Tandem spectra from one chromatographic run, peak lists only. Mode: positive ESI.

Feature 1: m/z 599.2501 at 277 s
218.1551:5 218.1792:7 234.1274:10 235.1346:3 378.1598:4 394.1535:6 406.1548:8 438.1833:5 439.1945:4 466.1756:25 471.1830:9 540.2039:3 555.2269:21 556.2303:3 581.2402:7 599.2504:100

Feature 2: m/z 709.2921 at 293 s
62.9824:12 90.9772:100 168.9860:3 212.0294:19 244.0559:85 245.0582:6 332.1465:51 333.1524:5 354.1313:7 361.8980:4 398.0174:3

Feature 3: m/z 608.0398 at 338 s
74.0970:13 89.0602:7 219.7935:7 219.8145:5 286.9994:5 288.9786:7 298.9994:7 311.0000:84 312.0009:6 312.9792:37 318.9927:4 326.9951:99 327.9966:9 330.9904:71 331.9944:5 343.3202:4 354.0051:4 354.9895:100 355.9921:11 358.9865:8 370.9802:5 545.2867:5

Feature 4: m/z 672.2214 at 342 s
207.0681:3 220.0995:7 221.1076:5 222.1151:8 248.0943:26 249.0985:4 259.9897:3 299.0178:10 300.0217:12 301.0155:75 302.0224:34 303.0312:18 327.0123:12 328.0155:11 329.0106:100 330.0139:11 344.0206:19 345.0426:8 346.0372:71 347.0428:7 426.0639:15 427.0673:3

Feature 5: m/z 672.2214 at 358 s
220.1001:7 221.8914:4 222.1152:10 237.9688:5 248.0950:23 266.1059:6 291.1714:4 299.0176:8 300.0235:11 301.0156:83 302.0226:36 303.0303:20 327.0133:12 328.0157:11 329.0107:100 330.0138:10 344.0201:19 345.0409:7 346.0375:70 347.0386:7 426.0622:23 427.0667:4

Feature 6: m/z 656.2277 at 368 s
70.0658:9 181.1337:11 206.0602:14 207.0683:58 208.0719:9 221.1073:12 222.1149:19 224.0941:9 259.9893:13 277.0159:13 287.9825:23 291.1702:22 301.0302:10 302.0376:13 303.0321:100 305.0106:52 346.0554:10 347.0583:11 348.0529:83 357.0421:14 385.0373:29 428.0789:10

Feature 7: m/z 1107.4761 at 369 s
138.0524:4 251.1366:7 279.1322:3 324.9942:3 326.9917:5 331.1631:6 348.1895:9 368.0375:37 369.0400:15 369.9811:2 370.0349:100 371.0388:9 374.1672:5 375.1744:3 376.1849:16 396.7344:2 397.0380:2 635.1644:8 676.2080:3 677.2148:7 678.2070:23 679.2176:4

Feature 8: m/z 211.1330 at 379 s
69.0704:7 70.0658:12 71.0496:19 81.0705:5 86.0970:10 95.0862:8 98.0606:6 99.0445:7 111.0443:22 113.0597:5 121.1018:4 123.0807:100 125.0963:14 127.0746:7 141.0904:5 142.0620:6 151.1118:12 153.0912:87 165.1276:13 193.1232:9 205.8739:4 211.1316:82

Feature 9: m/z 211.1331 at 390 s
70.0657:13 71.0163:6 71.0498:14 81.0758:5 83.0861:6 85.8883:6 95.0860:13 107.0860:7 108.9586:6 111.0441:17 111.0802:7 123.0807:100 125.0959:19 130.9811:10 142.0610:9 151.0387:9 151.1118:15 153.0911:79 165.1273:9 193.1225:9 193.1574:7 211.1314:75

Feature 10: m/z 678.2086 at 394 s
138.0523:6 154.0842:2 207.0658:2 251.1371:5 303.1697:3 326.9914:9 331.1613:3 348.1893:4 360.1526:6 368.0380:10 369.0413:11 370.0350:100 371.0366:10 374.1677:6 375.1765:5 376.1841:11 397.0361:3 538.1116:6 634.1719:3 635.1663:15 636.1725:3 678.2065:12

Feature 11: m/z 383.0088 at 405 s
60.9184:6 74.0970:15 218.0675:33 313.9858:11 341.9825:40 355.9622:47 359.9928:100

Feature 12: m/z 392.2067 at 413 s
57.0706:10 69.0342:6 74.0971:100 75.1003:2 165.0549:12 181.0497:22 251.0915:11 319.1177:19

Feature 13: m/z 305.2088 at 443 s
50.0472:4 72.9028:4 81.0703:4 101.1242:5 125.0106:4 226.8935:5 227.8948:9 253.8835:6 301.0543:5 303.3127:7 305.2083:100

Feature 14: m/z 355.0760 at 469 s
69.0342:100 70.0373:9 74.0972:21 90.9772:4 91.0580:5 165.0548:79 166.0578:19 215.0108:8 216.0137:12 217.0080:64 221.2723:4 277.0395:3 286.0563:9 287.0500:37 295.0534:4 313.0645:4 323.0475:6 324.0167:17 325.0192:6 339.0413:20 340.0420:9 355.0718:18

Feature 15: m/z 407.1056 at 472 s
71.0864:4 90.9772:100 158.9645:20 159.9980:39 237.2269:4 249.1933:4 254.0297:5 271.1308:79 272.1329:8 302.0598:5

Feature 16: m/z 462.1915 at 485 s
57.0706:10 74.0971:100 107.0496:20 255.0652:77 256.0686:5 389.1020:70 390.1054:8

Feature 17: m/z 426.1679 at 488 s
57.0706:9 74.0970:100 215.0110:3 255.0082:3 255.0417:49 256.0450:3 335.0673:6 353.0786:14

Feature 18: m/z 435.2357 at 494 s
74.0971:14 219.0467:15 421.3352:6 435.2359:100

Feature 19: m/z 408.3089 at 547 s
74.0971:10 84.9932:2 94.9968:2 217.1190:11 303.3172:2 408.3085:100

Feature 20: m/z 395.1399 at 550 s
74.0970:2 191.0708:10 192.0735:11 193.0757:3 319.0913:3 322.1151:4 334.1156:8 335.1194:4 336.0938:10 337.0975:4 348.0905:4 348.1345:4 349.0940:4 350.1113:5 351.1154:7 362.1102:5 363.1164:7 365.1385:8 366.1418:100 367.1445:48 368.1460:3 395.1387:7

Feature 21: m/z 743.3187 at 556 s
73.0291:3 73.9132:3 89.0601:5 94.1076:3 133.0853:3 405.2100:4 406.2137:4 407.1699:12 475.2019:4 476.1917:5 585.2886:8 600.2585:3 614.5047:3 631.2889:8 646.2630:8 655.1275:3 743.3166:100

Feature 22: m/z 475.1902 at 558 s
74.0972:13 89.0601:8 197.1168:5 337.7416:6 475.1897:100

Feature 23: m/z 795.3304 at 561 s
114.0556:3 121.0651:4 160.0344:4 205.0956:3 294.1426:10 303.3209:4 317.1588:4 363.1635:4 391.1960:16 413.1770:7 460.2162:7 474.2017:11 482.1998:4 513.2518:4 541.2454:5 584.2852:16 585.2899:3 630.2905:15 631.2888:3 727.3428:100 728.3467:25 749.3256:7

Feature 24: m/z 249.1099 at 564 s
81.0706:9 179.0856:13 180.0443:23 191.0847:8 192.0932:8 193.1015:16 197.0706:7 205.1011:13 206.1090:52 207.0809:8 207.1171:23 216.0934:15 219.0800:18 220.1237:8 221.0959:15 221.1325:64 231.1177:25 233.0965:51 233.1239:7 234.1035:100 235.1086:13 247.1122:8

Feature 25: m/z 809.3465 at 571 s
109.0652:5 174.0511:5 205.0953:6 215.2016:5 232.9768:13 249.1093:5 249.7437:5 294.1428:7 319.1887:13 336.0477:6 337.0564:26 405.2129:24 474.2048:15 541.2434:6 584.2809:13 630.2881:14 675.6263:5 741.3606:100 742.3607:28 763.3362:7 778.3051:9

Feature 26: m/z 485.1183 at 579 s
74.0971:11 90.9772:100 417.1309:50 418.1349:7

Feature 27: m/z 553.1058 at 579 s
64.9781:9 72.0452:7 74.0971:18 90.9772:100 130.1154:7 131.9524:6 158.9647:14 159.9983:55 417.1296:55

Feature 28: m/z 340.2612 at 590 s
57.0706:13 69.0704:2 74.0970:100 81.0705:3 95.0861:2 98.9846:41 155.0468:5 211.1100:2 303.3374:4

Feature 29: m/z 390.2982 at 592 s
74.0970:15 306.1429:2 372.2898:4 390.2998:100

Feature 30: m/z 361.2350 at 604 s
62.9823:5 74.0970:10 91.0550:2 290.0947:3 291.1010:2 301.0862:5 303.0651:19 303.1001:4 303.3372:2 315.1016:5 317.0807:2 318.0887:40 319.0951:18 329.0813:12 331.0599:12 332.0654:7 333.1122:100 334.1151:14 346.0839:20 347.0911:78 347.1392:4 361.2347:59

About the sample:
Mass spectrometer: Q Exactive HF
Preparation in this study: Commercial natural product pool at 5 ug/mL; Q Exactive HF LC-MS/MS in DDA mode with varied acquisition parameters.
Dose: 5 ug/mL
Method: DDA, isolation window setting 2
Material: commercial natural products pool
Project: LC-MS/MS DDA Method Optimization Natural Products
